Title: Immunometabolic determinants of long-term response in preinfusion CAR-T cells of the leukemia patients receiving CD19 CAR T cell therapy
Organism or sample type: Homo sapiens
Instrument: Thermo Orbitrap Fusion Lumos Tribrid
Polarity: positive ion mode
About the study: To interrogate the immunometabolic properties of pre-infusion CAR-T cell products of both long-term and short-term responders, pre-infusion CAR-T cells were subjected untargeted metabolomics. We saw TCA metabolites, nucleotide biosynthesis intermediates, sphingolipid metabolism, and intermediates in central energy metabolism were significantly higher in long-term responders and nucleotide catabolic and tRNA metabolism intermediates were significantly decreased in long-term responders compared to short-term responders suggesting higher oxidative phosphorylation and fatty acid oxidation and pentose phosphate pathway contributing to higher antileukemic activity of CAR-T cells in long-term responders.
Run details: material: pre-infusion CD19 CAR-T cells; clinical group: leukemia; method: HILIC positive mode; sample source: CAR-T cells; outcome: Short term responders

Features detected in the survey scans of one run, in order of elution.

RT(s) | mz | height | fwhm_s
606 | 74.096 | 7.4e5 | 6
606 | 87.092 | 5.9e5 | 4
606 | 123.055 | 8.8e5 | 17
607 | 157.975 | 5.3e5 | 150
607 | 175.985 | 2.5e5 | 145
609 | 127.087 | 3.5e5 | 17
609 | 337.172 | 1.1e5 | 27
613 | 74.096 | 6.8e5 | 3
614 | 202.994 | 1.5e5 | 150
615 | 122.096 | 9.4e5 | 63
618 | 74.096 | 6.7e5 | 7
619 | 139.988 | 4.2e5 | 152
621 | 83.060 | 4.2e5 | 3
621 | 98.071 | 1.3e5 | 3
623 | 178.284 | 1.3e5 | 4
623 | 90.091 | 4.0e5 | 117
624 | 96.044 | 4.1e5 | 9
626 | 96.044 | 4.2e5 | 2
627 | 83.060 | 3.9e5 | 19
631 | 90.091 | 3.9e5 | 11
632 | 127.087 | 3.6e5 | 16
633 | 87.092 | 6.9e5 | 22
636 | 74.096 | 5.0e5 | 3
636 | 96.044 | 3.9e5 | 7
637 | 101.107 | 2.2e5 | 166
639 | 204.995 | 1.5e5 | 79
639 | 206.992 | 9.1e4 | 74
640 | 74.096 | 6.0e5 | 4
641 | 163.968 | 2.0e5 | 76
641 | 177.981 | 9.9e4 | 136
641 | 96.044 | 4.4e5 | 8
641 | 371.101 | 1.4e5 | 224
641 | 165.965 | 1.2e5 | 69
642 | 98.071 | 1.1e5 | 3
643 | 87.092 | 6.8e5 | 8
643 | 137.071 | 1.3e5 | 50
644 | 175.001 | 1.3e5 | 142
645 | 74.096 | 5.9e5 | 5
645 | 331.002 | 1.1e5 | 121
646 | 87.092 | 7.2e5 | 7
646 | 167.964 | 8.8e4 | 67
648 | 74.096 | 6.7e5 | 2
648 | 90.091 | 4.6e5 | 8
649 | 327.008 | 3.2e5 | 131
649 | 111.055 | 3.3e5 | 46
649 | 262.907 | 2.1e5 | 66
650 | 90.091 | 4.9e5 | 3
651 | 129.102 | 4.3e5 | 86
652 | 126.136 | 3.5e5 | 46
653 | 90.091 | 5.4e5 | 4
654 | 74.096 | 6.9e5 | 6
654 | 83.060 | 4.4e5 | 16
654 | 96.044 | 4.9e5 | 8
655 | 87.092 | 8.7e5 | 6
655 | 100.076 | 3.5e5 | 38
656 | 113.071 | 3.9e5 | 116
658 | 137.071 | 1.5e5 | 9
659 | 129.102 | 4.7e5 | 8
660 | 74.096 | 6.3e5 | 3
660 | 90.091 | 5.2e5 | 4
661 | 98.071 | 3.7e5 | 3
661 | 124.087 | 1.3e5 | 16
663 | 90.091 | 5.4e5 | 6
663 | 125.071 | 3.7e5 | 81
663 | 154.977 | 1.7e5 | 144
664 | 96.044 | 6.0e5 | 9
665 | 74.096 | 6.3e5 | 10
665 | 83.060 | 5.2e5 | 7
668 | 90.091 | 5.8e5 | 3
668 | 139.018 | 8.6e4 | 10
669 | 93.021 | 2.8e5 | 74
669 | 137.071 | 1.7e5 | 10
669 | 354.867 | 1.2e5 | 70
670 | 96.044 | 6.0e5 | 5
670 | 113.071 | 4.9e5 | 11
670 | 329.005 | 3.3e5 | 153
671 | 124.087 | 1.5e5 | 7
671 | 90.091 | 6.6e5 | 3
672 | 98.071 | 4.6e5 | 4
673 | 74.096 | 6.2e5 | 5
673 | 187.144 | 1.2e5 | 62
673 | 140.082 | 1.2e5 | 58
674 | 137.071 | 2.1e5 | 5
674 | 171.113 | 1.3e5 | 66
674 | 83.060 | 5.6e5 | 4
675 | 237.979 | 3.7e5 | 42
676 | 96.044 | 6.4e5 | 6
676 | 90.091 | 6.3e5 | 3
676 | 215.139 | 1.6e5 | 66
676 | 163.133 | 1.2e5 | 130
677 | 218.984 | 5.8e5 | 47
677 | 275.935 | 4.0e5 | 52
677 | 195.968 | 2.2e5 | 44
677 | 218.934 | 2.0e5 | 42
677 | 124.087 | 1.4e5 | 4
677 | 198.989 | 1.0e5 | 31
677 | 177.958 | 2.4e5 | 42
677 | 98.975 | 1.8e5 | 40
678 | 116.986 | 1.0e5 | 34
679 | 74.096 | 6.9e5 | 5
679 | 83.060 | 5.5e5 | 7
679 | 126.136 | 4.2e5 | 65
679 | 332.885 | 1.1e5 | 51
679 | 153.066 | 1.1e5 | 88
679 | 178.072 | 1.0e5 | 92
679 | 124.087 | 9.9e4 | 2
679 | 129.102 | 5.9e5 | 25
679 | 137.071 | 1.8e5 | 20
679 | 173.092 | 1.1e5 | 104
679 | 154.005 | 1.1e5 | 40
679 | 102.091 | 9.9e4 | 67
680 | 90.091 | 6.5e5 | 5
680 | 124.059 | 1.1e5 | 60
680 | 95.018 | 9.9e4 | 48
680 | 158.996 | 8.8e4 | 33
680 | 113.071 | 5.5e5 | 11
680 | 143.082 | 3.5e5 | 130
680 | 187.108 | 3.4e5 | 92
680 | 297.991 | 3.3e5 | 33
680 | 114.055 | 2.2e5 | 68
680 | 189.123 | 1.5e5 | 59
680 | 102.055 | 1.3e5 | 74
680 | 167.081 | 1.1e5 | 80
680 | 181.097 | 9.2e4 | 49
681 | 96.044 | 6.4e5 | 3
681 | 86.060 | 3.2e5 | 105
681 | 149.071 | 1.3e5 | 55
681 | 174.132 | 1.2e5 | 49
681 | 175.108 | 1.2e5 | 72
681 | 112.076 | 1.1e5 | 68
681 | 117.066 | 1.2e5 | 85
682 | 125.036 | 2.3e5 | 35
682 | 182.032 | 1.8e5 | 44
682 | 335.947 | 1.4e5 | 33
682 | 253.951 | 1.1e5 | 45
683 | 132.121 | 2.9e5 | 55
683 | 109.076 | 1.8e5 | 72
683 | 114.111 | 1.7e5 | 74
683 | 139.018 | 1.1e5 | 8
683 | 159.149 | 1.1e5 | 48
683 | 100.039 | 9.2e4 | 100
683 | 90.091 | 6.9e5 | 8
683 | 115.123 | 1.2e5 | 73
684 | 291.907 | 1.6e5 | 72
684 | 200.023 | 9.7e5 | 40
684 | 99.092 | 1.0e5 | 63
685 | 98.071 | 6.9e5 | 3
685 | 145.097 | 6.0e5 | 64
685 | 101.071 | 2.8e5 | 72
685 | 155.082 | 2.6e5 | 80
685 | 97.991 | 2.3e5 | 40
685 | 85.076 | 2.1e5 | 35
685 | 171.076 | 1.1e5 | 86
685 | 158.972 | 1.0e5 | 57
685 | 256.965 | 1.0e5 | 30
686 | 125.071 | 4.3e5 | 47
686 | 88.076 | 2.1e5 | 122
686 | 143.118 | 1.9e5 | 59
686 | 199.108 | 9.2e4 | 76
687 | 96.044 | 6.5e5 | 8
687 | 74.096 | 5.7e5 | 3
687 | 104.071 | 4.3e5 | 23
687 | 100.076 | 4.2e5 | 57
687 | 101.107 | 3.7e5 | 68
687 | 87.055 | 2.4e5 | 77
687 | 141.005 | 1.9e5 | 39
687 | 141.102 | 1.2e5 | 55
687 | 135.055 | 1.0e5 | 56
687 | 126.055 | 4.5e5 | 70
687 | 74.060 | 1.6e5 | 58
687 | 199.039 | 1.2e5 | 35
687 | 98.060 | 1.2e5 | 73
687 | 153.979 | 1.1e5 | 39
687 | 338.968 | 1.0e5 | 30
688 | 129.102 | 6.4e5 | 5
688 | 111.055 | 5.1e5 | 39
688 | 157.097 | 2.6e5 | 112
688 | 110.060 | 2.4e5 | 88
688 | 173.985 | 2.2e5 | 41
688 | 103.087 | 1.5e5 | 52
688 | 72.081 | 1.5e5 | 72
688 | 234.957 | 1.5e5 | 47
688 | 84.044 | 1.4e5 | 72
688 | 315.964 | 1.2e5 | 37
688 | 111.092 | 1.2e5 | 56
688 | 247.008 | 1.1e5 | 52
688 | 234.907 | 1.0e5 | 56
688 | 162.076 | 8.7e4 | 34
689 | 127.087 | 6.1e5 | 66
689 | 185.092 | 2.2e5 | 79
689 | 132.102 | 2.1e5 | 136
689 | 313.964 | 1.7e5 | 31
689 | 139.087 | 1.3e5 | 71
689 | 143.995 | 9.8e4 | 40
689 | 145.134 | 6.1e5 | 70
689 | 72.044 | 2.2e5 | 77
689 | 214.988 | 2.1e5 | 44
689 | 131.081 | 1.7e5 | 68
689 | 262.982 | 1.6e5 | 40
689 | 161.092 | 1.2e5 | 103
